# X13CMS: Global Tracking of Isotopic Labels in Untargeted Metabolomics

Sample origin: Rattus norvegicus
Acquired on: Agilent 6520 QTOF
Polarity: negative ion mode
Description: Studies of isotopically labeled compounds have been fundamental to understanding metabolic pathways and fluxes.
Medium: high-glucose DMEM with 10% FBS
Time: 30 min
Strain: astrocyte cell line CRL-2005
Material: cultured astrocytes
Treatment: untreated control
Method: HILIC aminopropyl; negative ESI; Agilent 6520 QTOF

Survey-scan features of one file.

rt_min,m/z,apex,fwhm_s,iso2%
24.22,112.985,1.9e5,53,-
24.22,44.999,1.8e5,65,-
24.22,286.089,1.3e4,18,-
24.37,196.021,1.1e5,30,2
24.37,211.995,5.6e4,26,9
24.37,201.966,1.1e4,36,-
24.42,185.993,1.8e4,37,-
24.44,127.000,8.8e4,86,-
24.47,142.974,4.2e4,64,-
24.53,446.053,1.4e4,24,-
24.55,257.068,1.5e4,94,-
24.56,128.035,9.8e5,32,-
24.56,240.047,1.2e4,38,-
24.58,279.057,1.0e5,26,3
24.58,295.031,6.6e4,27,10
24.64,226.010,4.7e4,33,-
24.70,210.037,8.4e4,35,-
25.08,156.990,1.6e5,163,-
25.19,141.016,3.8e5,377,2
25.19,158.988,1.4e4,161,-
25.23,238.992,1.5e4,134,-
25.27,320.994,1.2e4,150,-
25.28,223.018,2.1e4,196,-
25.56,213.083,2.4e4,71,-
25.61,243.073,3.1e4,71,-
25.69,145.097,2.2e5,76,-
25.72,227.099,5.8e4,82,-
25.72,313.182,2.0e4,52,-
25.83,146.100,1.7e4,76,-
26.06,357.167,1.4e4,100,10
26.47,131.081,1.6e4,86,-
27.99,135.029,5.1e4,145,3
28.09,99.006,2.0e4,274,-
28.11,176.982,1.5e4,384,-
28.34,201.024,2.8e4,92,-
28.50,217.002,2.4e4,101,-
29.13,290.086,1.3e4,88,-
29.57,195.049,2.1e4,180,-
29.57,307.112,1.6e4,79,-
29.58,280.101,1.2e4,113,-
31.13,61.989,1.2e4,265,-
31.22,299.003,1.3e4,88,-
31.35,217.001,9.8e4,97,-
31.60,172.957,1.5e4,210,-
31.61,201.024,1.0e5,101,-
31.64,236.990,2.4e4,105,-
31.66,202.025,2.0e4,100,-
31.68,203.022,1.8e4,95,-
31.89,174.991,1.4e4,129,-
32.18,159.013,1.2e4,121,-
32.72,76.970,1.6e4,197,-
32.75,94.980,6.6e4,203,-
32.77,175.041,1.3e4,303,-
32.93,154.011,1.1e4,13,-
33.05,132.029,3.2e5,22,1
33.05,301.061,4.9e4,21,-
33.07,88.040,1.6e4,22,-
33.15,102.055,7.0e4,23,-
33.15,228.043,2.2e4,30,-
33.16,146.045,1.7e6,23,1
33.16,128.034,4.5e4,23,-
33.16,353.031,1.3e4,25,-
33.18,315.077,1.3e5,21,-
33.18,331.049,3.9e4,21,-
33.18,337.058,2.7e4,23,-
33.32,168.026,4.0e4,37,-
33.41,809.147,1.2e4,14,10
33.49,662.096,5.2e4,17,7
33.49,540.048,1.1e4,17,-
33.72,167.020,2.4e4,20,-
34.16,56.996,1.2e4,320,-
34.37,182.057,1.5e4,23,-
34.40,242.078,1.3e5,22,-
34.40,278.044,1.3e4,26,-
34.41,78.960,1.1e4,24,-
34.43,244.057,5.9e4,23,2
34.43,96.970,4.3e4,25,-
34.44,168.041,5.1e4,23,-
34.44,243.081,1.2e4,23,-
34.71,61.989,1.2e4,253,-
35.40,239.015,2.4e4,32,12
36.19,175.042,1.6e4,283,-
36.23,306.074,4.1e4,62,-
36.80,199.968,1.3e4,30,-
36.82,308.095,1.7e4,32,-
37.01,375.028,1.1e4,41,-
37.05,353.046,2.2e5,39,-
37.07,355.046,1.5e4,40,-
37.12,354.049,4.7e4,40,-
37.34,295.040,4.1e4,25,-
38.05,172.956,3.1e4,302,-
38.15,333.088,1.8e4,22,-
38.26,526.160,3.5e4,26,11
38.41,318.074,6.6e4,18,7
38.79,379.094,1.1e4,22,9
38.81,289.099,2.4e5,20,6
38.82,333.089,1.1e5,21,8
38.82,355.070,2.9e4,22,11
38.84,667.184,1.9e4,14,19
38.88,307.109,8.9e4,19,7
39.04,161.044,8.7e4,16,1
39.15,147.029,1.9e4,20,-
39.26,73.030,1.7e4,28,-
39.31,117.018,3.3e5,21,-
39.34,139.000,1.1e4,19,-
39.38,133.013,4.2e5,30,-
39.43,115.003,2.9e4,47,-
39.43,134.017,1.9e4,30,-
39.60,171.005,1.5e4,19,-
39.65,628.050,1.9e4,19,7
39.66,103.003,2.1e4,19,-
39.68,606.069,1.2e5,22,6
39.70,302.530,2.5e4,22,-
39.74,447.058,1.8e4,23,14
39.79,425.077,1.4e5,25,12
39.87,110.984,3.3e4,21,-
39.87,78.960,2.1e4,23,-
39.88,259.020,4.0e4,24,-
39.88,188.965,1.9e4,12,-
39.99,565.043,7.0e4,26,6
40.06,523.043,2.1e4,23,-
40.15,96.960,5.5e5,23,5
40.17,194.926,2.2e5,21,-
40.17,79.957,2.3e4,23,-
40.17,196.923,2.2e4,21,-
40.18,216.908,2.9e4,17,-
40.20,118.941,1.5e4,30,-
40.34,174.937,3.0e4,28,-
40.35,252.913,1.2e4,14,-
40.40,88.988,5.0e4,6,-
40.43,133.013,5.4e4,12,-
40.43,145.013,4.3e4,8,-
40.67,323.026,1.3e4,22,-
40.76,346.053,3.0e4,22,3
40.78,333.088,1.1e4,25,-
40.93,194.906,2.4e4,59,-
41.07,165.018,4.3e4,22,-
41.20,172.956,3.5e4,64,-
41.35,216.979,3.3e4,26,6
41.59,196.900,1.6e4,25,-
41.60,174.946,7.1e4,49,-
41.60,176.936,3.5e4,26,-
41.62,194.944,1.3e5,23,-
41.62,216.926,2.0e4,34,-
41.64,96.969,3.9e5,34,-
41.64,78.959,1.1e5,35,-
41.64,292.921,2.7e4,19,-
41.64,314.899,1.8e4,26,-
42.01,252.922,1.5e4,27,-
42.12,133.013,1.1e4,68,-
42.17,145.013,1.3e4,45,-
42.45,613.138,2.0e4,32,-
42.50,305.065,3.4e4,30,-
42.51,611.139,1.4e5,32,-
42.54,633.120,1.9e4,36,-
42.56,194.906,2.4e4,66,-
